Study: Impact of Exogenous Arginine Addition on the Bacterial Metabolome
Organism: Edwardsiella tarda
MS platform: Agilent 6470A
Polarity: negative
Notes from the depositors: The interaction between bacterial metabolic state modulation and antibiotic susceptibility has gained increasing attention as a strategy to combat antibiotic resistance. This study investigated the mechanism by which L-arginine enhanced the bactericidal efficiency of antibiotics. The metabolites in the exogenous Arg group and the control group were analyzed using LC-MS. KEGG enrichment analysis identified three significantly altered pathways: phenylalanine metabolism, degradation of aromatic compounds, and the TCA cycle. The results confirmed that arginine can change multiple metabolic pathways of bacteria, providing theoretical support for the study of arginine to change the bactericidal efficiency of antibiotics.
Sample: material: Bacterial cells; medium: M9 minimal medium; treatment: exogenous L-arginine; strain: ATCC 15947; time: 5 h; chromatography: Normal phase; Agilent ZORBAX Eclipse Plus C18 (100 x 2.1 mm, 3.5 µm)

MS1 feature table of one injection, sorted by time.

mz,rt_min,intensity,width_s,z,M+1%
185.081,5.50,6.0e5,15,-,-
221.045,5.51,3.8e6,4,1,13
443.251,5.51,2.0e6,5,-,-
658.343,5.51,1.4e6,4,-,-
499.288,5.51,1.2e6,11,-,-
243.027,5.51,7.1e5,8,-,-
392.219,5.51,6.5e5,5,-,-
615.336,5.51,5.5e5,4,-,-
133.065,5.51,5.1e5,3,-,-
772.386,5.51,4.7e5,4,-,-
530.283,5.52,3.6e6,4,1,24
372.143,5.52,2.1e6,4,-,-
506.747,5.52,1.8e6,4,2,64
387.225,5.52,1.4e6,5,-,-
1014.504,5.52,1.4e6,4,1,58
415.256,5.52,1.2e6,5,-,-
181.047,5.52,1.2e6,4,-,-
415.220,5.52,1.1e6,5,-,-
525.161,5.52,1.0e6,4,-,-
115.039,5.52,1.0e6,5,-,-
271.047,5.52,9.8e5,5,-,-
243.048,5.52,9.6e5,4,-,-
972.465,5.52,9.0e5,4,-,-
606.278,5.52,8.7e5,4,-,-
411.261,5.52,8.7e5,4,-,-
294.952,5.52,8.6e5,7,-,-
384.250,5.52,8.6e5,4,-,-
594.278,5.52,7.9e5,6,-,-
273.978,5.52,6.1e5,4,-,-
552.266,5.52,6.0e5,3,-,-
700.316,5.52,4.4e5,2,-,-
422.918,5.52,4.4e5,2,-,-
599.340,5.52,4.4e5,4,-,-
482.298,5.52,4.4e5,3,-,-
194.045,5.53,2.3e6,4,-,-
600.337,5.53,2.1e6,4,1,29
571.310,5.53,1.4e6,8,1,29
265.030,5.53,1.3e6,9,-,-
131.036,5.53,1.0e6,4,-,-
215.092,5.53,9.0e5,6,-,-
